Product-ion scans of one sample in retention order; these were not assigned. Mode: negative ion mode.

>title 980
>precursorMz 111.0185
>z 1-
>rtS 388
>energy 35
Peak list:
111.0184 = 30
84.1999 = 5
80.9636 = 100
76.3072 = 5
62.4571 = 5
62.3813 = 5
$$$$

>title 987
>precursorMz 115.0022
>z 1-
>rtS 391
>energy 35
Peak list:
115.0023 = 10
71.0124 = 100
$$$$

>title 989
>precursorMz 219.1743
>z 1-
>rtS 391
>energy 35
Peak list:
219.1745 = 100
135.0284 = 1
101.0229 = 1
97.0643 = 1
89.0228 = 1
60.9916 = 2
$$$$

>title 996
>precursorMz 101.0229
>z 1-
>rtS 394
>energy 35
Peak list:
101.0227 = 7
77.9297 = 3
71.0124 = 4
60.9916 = 56
57.0332 = 4
56.9944 = 100
$$$$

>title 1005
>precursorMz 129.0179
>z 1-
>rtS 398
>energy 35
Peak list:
87.0547 = 48
87.0436 = 100
87.0321 = 30
85.0279 = 36
80.9939 = 32
74.0231 = 77
73.0281 = 32
70.0558 = 55
69.0523 = 21
68.0491 = 17
$$$$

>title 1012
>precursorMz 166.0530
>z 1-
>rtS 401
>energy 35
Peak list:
166.0530 = 100
124.0138 = 1
80.9637 = 3
79.9558 = 35
68.9943 = 8
$$$$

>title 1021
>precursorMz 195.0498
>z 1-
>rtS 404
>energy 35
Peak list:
195.0497 = 78
177.0390 = 29
160.8407 = 81
159.0285 = 5
151.0387 = 6
129.0178 = 23
107.0486 = 7
89.0229 = 19
87.0073 = 13
85.0279 = 5
75.0073 = 100
72.9916 = 7
71.0123 = 8
59.0124 = 8
$$$$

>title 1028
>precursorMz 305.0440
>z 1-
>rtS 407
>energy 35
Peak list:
196.0635 = 7
179.0455 = 7
160.0065 = 6
151.0505 = 5
143.0446 = 36
128.0343 = 17
124.0061 = 13
120.9970 = 5
118.0494 = 100
94.9236 = 98
92.9268 = 12
87.0551 = 5
74.0235 = 17
72.0079 = 18
$$$$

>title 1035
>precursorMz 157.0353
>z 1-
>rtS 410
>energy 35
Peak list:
157.0364 = 8
139.0392 = 6
118.0495 = 10
115.0326 = 4
114.0295 = 92
113.0957 = 7
113.0594 = 49
112.0368 = 9
97.0029 = 100
96.9677 = 6
90.9700 = 5
85.0392 = 12
72.0077 = 8
71.0235 = 10
$$$$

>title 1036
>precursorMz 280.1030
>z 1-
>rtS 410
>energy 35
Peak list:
160.0601 = 100
128.0701 = 8
128.0338 = 15
118.0494 = 7
116.0339 = 36
112.0391 = 6
98.0596 = 18
96.0441 = 7
89.0229 = 8
86.0232 = 7
84.0439 = 14
72.0076 = 56
71.0123 = 6
58.0284 = 6
$$$$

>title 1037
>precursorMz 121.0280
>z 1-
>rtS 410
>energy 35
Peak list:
121.0280 = 100
108.0197 = 1
94.9915 = 2
93.0332 = 12
82.0395 = 1
$$$$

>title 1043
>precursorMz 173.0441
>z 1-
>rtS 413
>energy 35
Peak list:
173.0441 = 41
154.9582 = 24
154.9464 = 33
129.0544 = 100
112.0188 = 20
111.0802 = 98
111.0437 = 25
111.0079 = 31
99.0074 = 80
87.0071 = 28
85.0280 = 20
83.0489 = 24
71.0126 = 84
57.0332 = 20
$$$$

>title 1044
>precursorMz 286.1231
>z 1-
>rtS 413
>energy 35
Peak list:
162.0668 = 100
131.0805 = 9
131.0438 = 19
130.0493 = 16
124.0062 = 8
118.0771 = 6
118.0406 = 39
100.0665 = 21
88.0389 = 11
87.0543 = 9
87.0267 = 8
74.0225 = 9
72.0076 = 55
69.0437 = 6
$$$$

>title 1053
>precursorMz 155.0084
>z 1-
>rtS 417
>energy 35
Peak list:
155.0085 = 100
112.0025 = 6
111.0436 = 3
111.0185 = 34
83.0484 = 3
68.0127 = 96
$$$$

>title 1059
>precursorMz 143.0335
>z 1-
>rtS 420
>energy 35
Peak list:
130.8485 = 9
128.0346 = 14
115.0024 = 63
102.0549 = 32
101.0592 = 93
100.9842 = 10
87.0076 = 34
83.0489 = 23
82.0064 = 9
71.0124 = 100
60.9917 = 9
59.0125 = 13
56.9943 = 50
$$$$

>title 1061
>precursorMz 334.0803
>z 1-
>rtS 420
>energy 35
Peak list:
124.0059 = 100
79.9558 = 4
$$$$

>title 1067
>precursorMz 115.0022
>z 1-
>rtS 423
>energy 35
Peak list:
115.0022 = 8
71.0124 = 100
$$$$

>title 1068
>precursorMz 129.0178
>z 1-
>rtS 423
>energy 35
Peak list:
129.0176 = 18
88.0389 = 31
85.0280 = 100
84.0438 = 6
79.9501 = 3
73.0279 = 3
71.0124 = 9
68.9942 = 90
67.0175 = 23
58.9924 = 97
57.0330 = 13
$$$$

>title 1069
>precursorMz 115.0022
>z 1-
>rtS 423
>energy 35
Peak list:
99.0072 = 4
89.0414 = 6
74.0233 = 100
73.0280 = 38
73.0167 = 6
72.9684 = 3
72.0076 = 94
71.0487 = 4
71.0121 = 3
60.9916 = 9
$$$$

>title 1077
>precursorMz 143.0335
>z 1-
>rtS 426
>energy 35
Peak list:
128.0339 = 55
127.0498 = 100
125.0340 = 21
115.0021 = 17
109.0394 = 23
102.0548 = 31
102.0332 = 18
101.0704 = 14
101.0593 = 86
87.0072 = 9
84.0440 = 25
74.0231 = 12
71.0125 = 36
56.9943 = 13
$$$$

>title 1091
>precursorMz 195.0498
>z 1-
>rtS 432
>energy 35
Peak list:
195.0498 = 75
177.0392 = 25
159.0287 = 6
129.0178 = 27
111.0073 = 4
107.0485 = 6
99.0072 = 6
89.0229 = 14
87.0074 = 12
85.0280 = 5
75.0073 = 100
72.9917 = 7
71.0124 = 10
59.0124 = 7
$$$$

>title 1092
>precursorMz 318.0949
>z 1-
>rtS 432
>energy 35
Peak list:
226.0479 = 10
197.0208 = 28
182.0574 = 11
181.0259 = 5
171.0050 = 100
167.0100 = 5
152.9945 = 25
124.9994 = 39
122.9838 = 4
96.9681 = 9
78.9575 = 47
60.9917 = 24
$$$$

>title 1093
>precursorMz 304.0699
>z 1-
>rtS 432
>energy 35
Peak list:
124.0059 = 100
79.9558 = 6
$$$$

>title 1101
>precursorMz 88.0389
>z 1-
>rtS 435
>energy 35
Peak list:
88.0389 = 100
71.0123 = 1
59.0124 = 1
$$$$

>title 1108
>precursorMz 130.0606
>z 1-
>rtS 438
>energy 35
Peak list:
114.0182 = 11
113.0342 = 8
88.0389 = 100
70.0283 = 4
$$$$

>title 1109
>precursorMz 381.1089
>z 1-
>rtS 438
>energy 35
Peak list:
124.0059 = 100
79.9558 = 4
$$$$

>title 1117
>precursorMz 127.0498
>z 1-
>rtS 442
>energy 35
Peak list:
88.0389 = 100
58.9924 = 3
$$$$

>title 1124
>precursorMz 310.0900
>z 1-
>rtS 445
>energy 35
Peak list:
124.0058 = 100
88.0389 = 6
79.9558 = 7
$$$$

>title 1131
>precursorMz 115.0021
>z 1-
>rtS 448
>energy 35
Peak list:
115.0026 = 9
87.0348 = 8
86.0314 = 8
71.0488 = 7
71.0124 = 100
68.9943 = 6
59.0124 = 3
$$$$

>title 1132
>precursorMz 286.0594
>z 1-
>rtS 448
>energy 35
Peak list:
166.0165 = 100
136.0058 = 4
124.0059 = 11
80.9636 = 8
79.9557 = 6
$$$$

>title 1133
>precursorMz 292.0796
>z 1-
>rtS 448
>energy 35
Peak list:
168.0232 = 100
137.0093 = 4
124.0058 = 14
80.9637 = 8
79.9558 = 7
$$$$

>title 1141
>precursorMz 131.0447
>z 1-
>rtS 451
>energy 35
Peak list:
116.1099 = 37
116.0233 = 99
115.0407 = 56
90.9698 = 45
80.9638 = 45
72.9917 = 100
71.0124 = 79
68.9941 = 40
$$$$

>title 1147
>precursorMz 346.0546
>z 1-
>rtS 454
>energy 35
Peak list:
346.0551 = 4
150.9786 = 5
134.0457 = 14
96.9681 = 35
78.9575 = 100
$$$$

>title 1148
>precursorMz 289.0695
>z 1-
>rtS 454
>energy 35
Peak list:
169.0136 = 5
168.0235 = 100
167.0199 = 18
166.0166 = 90
137.0093 = 4
136.0059 = 3
124.0058 = 14
108.0110 = 10
80.9637 = 18
79.9557 = 14
$$$$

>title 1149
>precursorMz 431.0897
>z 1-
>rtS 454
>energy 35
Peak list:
306.0759 = 6
272.0881 = 8
254.0773 = 9
210.0873 = 13
179.0448 = 11
177.0325 = 5
160.0060 = 12
146.0443 = 4
143.0446 = 48
128.0338 = 26
124.0058 = 100
99.0546 = 4
79.9558 = 4
74.0232 = 6
$$$$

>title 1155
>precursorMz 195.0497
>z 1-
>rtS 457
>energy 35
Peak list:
195.0498 = 70
177.0392 = 8
159.0285 = 16
129.0178 = 47
124.0061 = 17
107.0486 = 6
99.0072 = 16
89.0229 = 9
87.0073 = 14
85.0281 = 7
75.0073 = 100
72.9916 = 6
71.0124 = 8
59.0124 = 6
$$$$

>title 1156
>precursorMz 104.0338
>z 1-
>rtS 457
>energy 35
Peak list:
104.0338 = 63
74.0233 = 96
72.0076 = 100
60.0077 = 43
$$$$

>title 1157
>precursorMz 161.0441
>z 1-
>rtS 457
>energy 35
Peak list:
124.0061 = 100
120.0444 = 14
119.0491 = 11
118.9907 = 10
115.0297 = 17
103.0024 = 43
101.0229 = 16
96.9648 = 32
87.0345 = 11
86.0313 = 12
73.0189 = 16
72.9915 = 16
71.0124 = 34
59.0122 = 10
$$$$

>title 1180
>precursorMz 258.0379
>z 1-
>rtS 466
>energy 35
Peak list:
146.0444 = 100
128.0336 = 29
110.9839 = 7
102.0544 = 27
78.9576 = 7
$$$$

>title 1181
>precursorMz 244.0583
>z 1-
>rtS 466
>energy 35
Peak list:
152.0104 = 21
138.9787 = 4
122.9837 = 25
96.9681 = 71
95.9603 = 31
78.9575 = 100
60.9916 = 63
$$$$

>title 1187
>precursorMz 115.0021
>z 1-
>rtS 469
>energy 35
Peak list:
102.1294 = 8
99.0075 = 11
74.9923 = 9
74.0233 = 17
73.0280 = 100
72.9683 = 13
72.0075 = 11
71.0489 = 10
71.0124 = 10
60.9916 = 36
59.0124 = 13
$$$$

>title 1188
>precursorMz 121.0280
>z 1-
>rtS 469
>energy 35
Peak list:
121.0280 = 100
108.0201 = 2
94.9915 = 2
93.0331 = 9
$$$$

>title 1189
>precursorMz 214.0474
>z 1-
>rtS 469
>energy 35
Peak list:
214.0476 = 37
152.9945 = 24
140.0103 = 100
78.9575 = 65
$$$$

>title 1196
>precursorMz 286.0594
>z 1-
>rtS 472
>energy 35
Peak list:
166.0165 = 100
136.0059 = 4
124.0058 = 5
80.9636 = 8
79.9557 = 7
$$$$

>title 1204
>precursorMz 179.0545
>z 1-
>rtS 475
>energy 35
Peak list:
179.0562 = 12
145.9469 = 10
136.0388 = 100
135.0441 = 30
108.9331 = 11
106.9563 = 10
92.0489 = 70
90.9225 = 13
90.0462 = 13
89.0234 = 18
87.0072 = 25
73.0194 = 16
71.0125 = 25
59.0125 = 24
$$$$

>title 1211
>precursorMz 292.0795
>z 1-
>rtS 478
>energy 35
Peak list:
168.0232 = 100
137.0092 = 3
124.0058 = 5
80.9636 = 8
79.9557 = 7
$$$$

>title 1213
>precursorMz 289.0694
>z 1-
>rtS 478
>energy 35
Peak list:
169.0155 = 4
168.0235 = 100
167.0200 = 18
166.0166 = 89
137.0093 = 3
136.0061 = 4
124.0059 = 10
80.9637 = 18
79.9557 = 15
$$$$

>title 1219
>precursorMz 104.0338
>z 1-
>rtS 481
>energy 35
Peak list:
104.0338 = 62
74.0232 = 100
72.0076 = 95
60.0077 = 17
$$$$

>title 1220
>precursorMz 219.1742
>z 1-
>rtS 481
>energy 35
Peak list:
219.2657 = 1
219.1744 = 100
219.1393 = 1
219.0946 = 1
219.0739 = 1
$$$$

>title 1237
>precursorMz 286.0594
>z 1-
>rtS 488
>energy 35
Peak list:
172.0090 = 3
167.0201 = 22
166.0165 = 48
132.0287 = 100
124.0061 = 5
115.0023 = 6
104.0338 = 4
88.0388 = 17
80.9637 = 5
79.9558 = 4
$$$$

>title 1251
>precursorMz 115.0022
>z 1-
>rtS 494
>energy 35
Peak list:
115.0021 = 11
87.0546 = 4
74.0231 = 8
72.0157 = 14
71.0486 = 10
71.0124 = 100
68.9942 = 11
59.0124 = 5
$$$$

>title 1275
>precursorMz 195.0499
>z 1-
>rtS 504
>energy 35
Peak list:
195.0496 = 54
177.0414 = 32
163.1328 = 25
155.0143 = 40
151.0392 = 93
124.0058 = 26
123.0444 = 30
110.0578 = 22
109.9390 = 23
108.0440 = 53
107.0490 = 100
78.9577 = 54
75.0074 = 92
$$$$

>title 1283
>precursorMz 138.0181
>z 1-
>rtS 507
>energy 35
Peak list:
134.1467 = 3
82.0740 = 3
78.9575 = 100
74.9923 = 14
73.0280 = 8
70.0020 = 3
66.9054 = 3
66.0075 = 4
64.0937 = 3
$$$$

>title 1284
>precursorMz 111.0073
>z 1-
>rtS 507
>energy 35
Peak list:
85.0280 = 8
71.0123 = 6
69.0331 = 26
68.9942 = 100
63.9132 = 6
$$$$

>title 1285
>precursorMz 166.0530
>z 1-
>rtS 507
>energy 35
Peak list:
166.0528 = 100
124.0059 = 3
123.0265 = 2
122.0232 = 31
94.0283 = 5
80.9636 = 3
79.9558 = 37
78.0333 = 1
68.9942 = 15
$$$$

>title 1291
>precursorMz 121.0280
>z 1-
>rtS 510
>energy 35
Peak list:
121.0280 = 100
102.9363 = 2
94.9913 = 3
94.0283 = 6
93.0331 = 12
79.8805 = 1
78.9576 = 43
76.0042 = 1
$$$$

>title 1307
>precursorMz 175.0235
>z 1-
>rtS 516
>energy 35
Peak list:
113.0228 = 7
88.0107 = 11
87.0073 = 100
85.0279 = 3
69.0331 = 14
$$$$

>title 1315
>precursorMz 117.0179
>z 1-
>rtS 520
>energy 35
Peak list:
117.0179 = 24
99.0073 = 9
74.0314 = 5
73.0280 = 100
$$$$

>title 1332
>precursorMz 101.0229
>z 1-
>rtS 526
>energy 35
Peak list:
101.0229 = 20
99.0411 = 7
73.0280 = 5
60.9917 = 59
56.9944 = 100
$$$$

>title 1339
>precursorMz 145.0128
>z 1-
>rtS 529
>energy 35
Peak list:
145.0128 = 11
102.0545 = 4
102.0262 = 12
101.0229 = 100
73.0280 = 14
71.0123 = 4
57.0332 = 9
56.9943 = 3
$$$$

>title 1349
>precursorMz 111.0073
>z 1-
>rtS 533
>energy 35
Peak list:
85.0282 = 8
69.0332 = 15
68.9943 = 100
67.9949 = 5
$$$$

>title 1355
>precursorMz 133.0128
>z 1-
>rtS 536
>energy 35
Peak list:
133.0127 = 39
116.0056 = 16
115.0022 = 100
89.0423 = 3
89.0229 = 7
72.9916 = 9
72.0157 = 5
71.0124 = 43
$$$$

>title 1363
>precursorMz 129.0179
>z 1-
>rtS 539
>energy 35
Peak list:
129.0180 = 9
111.0072 = 7
85.0281 = 25
83.0123 = 9
68.9943 = 82
67.0174 = 26
58.9924 = 100
57.0331 = 10
$$$$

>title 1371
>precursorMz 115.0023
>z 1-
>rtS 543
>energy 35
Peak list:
115.0022 = 11
72.0157 = 7
71.0486 = 8
71.0124 = 100
68.9942 = 8
59.0123 = 3
$$$$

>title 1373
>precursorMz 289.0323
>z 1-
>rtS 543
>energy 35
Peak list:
276.3109 = 7
166.0158 = 7
96.9682 = 100
78.9576 = 18
56.9016 = 6
54.0099 = 7
$$$$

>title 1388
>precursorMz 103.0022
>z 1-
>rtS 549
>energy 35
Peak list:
103.0023 = 7
60.0077 = 8
59.0124 = 100
57.0332 = 11
$$$$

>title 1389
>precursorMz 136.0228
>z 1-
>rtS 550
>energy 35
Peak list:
136.0228 = 45
119.0157 = 5
118.0123 = 100
109.9407 = 8
93.0332 = 4
91.0296 = 4
74.9984 = 5
74.0225 = 16
73.9950 = 4
73.0191 = 27
$$$$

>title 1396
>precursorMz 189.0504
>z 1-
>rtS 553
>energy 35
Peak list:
189.0505 = 21
171.0396 = 6
153.0292 = 4
146.0445 = 3
145.0605 = 47
145.0401 = 4
127.0500 = 4
115.0023 = 27
101.0707 = 10
88.0389 = 59
74.0233 = 53
73.0393 = 100
71.0124 = 9
56.9943 = 5
$$$$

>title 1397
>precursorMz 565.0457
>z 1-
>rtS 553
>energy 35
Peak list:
323.0267 = 48
280.0177 = 9
278.2907 = 8
272.9571 = 20
241.0113 = 31
225.7443 = 8
211.0002 = 12
158.9243 = 18
138.9789 = 11
114.8419 = 8
111.0191 = 13
103.8912 = 7
96.9682 = 72
78.9575 = 100
$$$$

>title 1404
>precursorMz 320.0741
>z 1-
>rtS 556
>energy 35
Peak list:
317.5955 = 18
128.7384 = 17
96.9680 = 53
93.1105 = 15
78.9577 = 100
71.6096 = 15
58.2570 = 17
$$$$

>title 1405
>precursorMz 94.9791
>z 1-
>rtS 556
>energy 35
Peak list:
94.9791 = 77
76.9685 = 100
$$$$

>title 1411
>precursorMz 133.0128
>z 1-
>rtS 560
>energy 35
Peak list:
133.0127 = 43
116.0055 = 16
115.0023 = 100
89.0229 = 8
72.9916 = 9
72.0158 = 5
71.0124 = 44
$$$$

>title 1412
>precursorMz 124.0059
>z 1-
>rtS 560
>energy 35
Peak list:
124.0059 = 100
90.8919 = 2
79.9559 = 36
$$$$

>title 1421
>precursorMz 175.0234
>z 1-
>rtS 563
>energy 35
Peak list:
131.0332 = 42
104.0336 = 38
90.9219 = 18
87.0436 = 100
78.9574 = 37
75.0072 = 11
$$$$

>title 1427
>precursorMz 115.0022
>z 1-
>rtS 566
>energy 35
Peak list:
115.0022 = 10
72.0156 = 4
71.0488 = 9
71.0124 = 100
68.9942 = 9
$$$$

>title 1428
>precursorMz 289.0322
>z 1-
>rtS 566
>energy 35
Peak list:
199.0009 = 3
173.1027 = 5
156.0777 = 3
138.9794 = 3
132.0290 = 8
131.0813 = 8
96.9681 = 100
78.9575 = 15
$$$$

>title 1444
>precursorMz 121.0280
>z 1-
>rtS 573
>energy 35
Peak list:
121.0280 = 100
108.0201 = 4
94.9914 = 6
93.0331 = 14
$$$$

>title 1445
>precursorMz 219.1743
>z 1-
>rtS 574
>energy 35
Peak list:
219.2509 = 1
219.2194 = 1
219.1745 = 100
219.1394 = 1
219.0905 = 1
$$$$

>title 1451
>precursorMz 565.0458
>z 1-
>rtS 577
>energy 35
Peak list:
384.9838 = 11
323.0280 = 54
320.9770 = 6
280.0223 = 9
272.9563 = 20
241.0111 = 22
211.0001 = 20
192.9893 = 4
158.9240 = 22
150.9787 = 6
138.9788 = 7
111.0186 = 10
96.9681 = 59
78.9575 = 100
$$$$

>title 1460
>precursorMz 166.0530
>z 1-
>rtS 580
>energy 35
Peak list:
166.0529 = 100
122.9661 = 2
80.9636 = 3
79.9558 = 37
68.9943 = 13
$$$$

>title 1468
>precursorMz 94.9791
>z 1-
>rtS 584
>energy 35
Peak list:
94.9791 = 78
76.9686 = 100
$$$$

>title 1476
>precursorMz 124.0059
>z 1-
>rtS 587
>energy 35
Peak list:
124.0059 = 100
80.9889 = 4
79.9559 = 39
$$$$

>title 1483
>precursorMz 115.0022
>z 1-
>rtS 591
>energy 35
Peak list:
115.0022 = 12
102.0419 = 4
74.9922 = 5
71.0487 = 12
71.0124 = 100
68.9943 = 14
$$$$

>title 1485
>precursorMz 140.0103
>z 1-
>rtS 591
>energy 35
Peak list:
140.0106 = 6
122.9054 = 17
78.9576 = 100
74.9922 = 20
$$$$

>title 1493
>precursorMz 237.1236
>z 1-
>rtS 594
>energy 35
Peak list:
237.1237 = 100
193.1333 = 14
175.0378 = 4
166.0531 = 27
150.0533 = 2
149.0589 = 3
136.9314 = 2
78.9575 = 11
61.0782 = 1
60.8959 = 2
59.9863 = 2
59.0124 = 2
$$$$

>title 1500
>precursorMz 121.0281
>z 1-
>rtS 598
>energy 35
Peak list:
121.0280 = 100
108.0204 = 2
94.9917 = 9
94.0283 = 3
93.0332 = 12
$$$$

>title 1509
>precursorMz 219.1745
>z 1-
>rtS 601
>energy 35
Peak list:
219.1745 = 100
78.9574 = 1
$$$$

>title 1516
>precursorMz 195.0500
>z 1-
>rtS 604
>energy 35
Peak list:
195.0504 = 64
187.7847 = 31
176.9282 = 51
130.9908 = 37
125.8970 = 39
96.9681 = 40
88.0390 = 100
78.9576 = 49
75.0075 = 99
$$$$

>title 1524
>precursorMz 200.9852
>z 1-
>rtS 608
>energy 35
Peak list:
200.9851 = 100
183.0281 = 1
156.9951 = 8
139.0387 = 1
137.0229 = 12
131.0811 = 1
113.0592 = 1
110.9685 = 11
93.0331 = 22
88.9865 = 7
79.9556 = 2
$$$$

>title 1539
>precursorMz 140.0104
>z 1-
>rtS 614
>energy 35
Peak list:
140.0103 = 7
122.9054 = 18
78.9575 = 100
74.9922 = 11
$$$$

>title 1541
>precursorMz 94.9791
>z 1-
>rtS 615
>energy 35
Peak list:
94.9791 = 80
76.9686 = 100
$$$$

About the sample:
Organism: Mus musculus
Mass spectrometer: Thermo Q Exactive Orbitrap
Treatment: 13C-glucose infusion of dam for 3 hours
Time: embryonic day 12
Health: diabetic pregnancy (hyperglycemic)
Genotype: Akita diabetic dam
Material: fetal heart
Data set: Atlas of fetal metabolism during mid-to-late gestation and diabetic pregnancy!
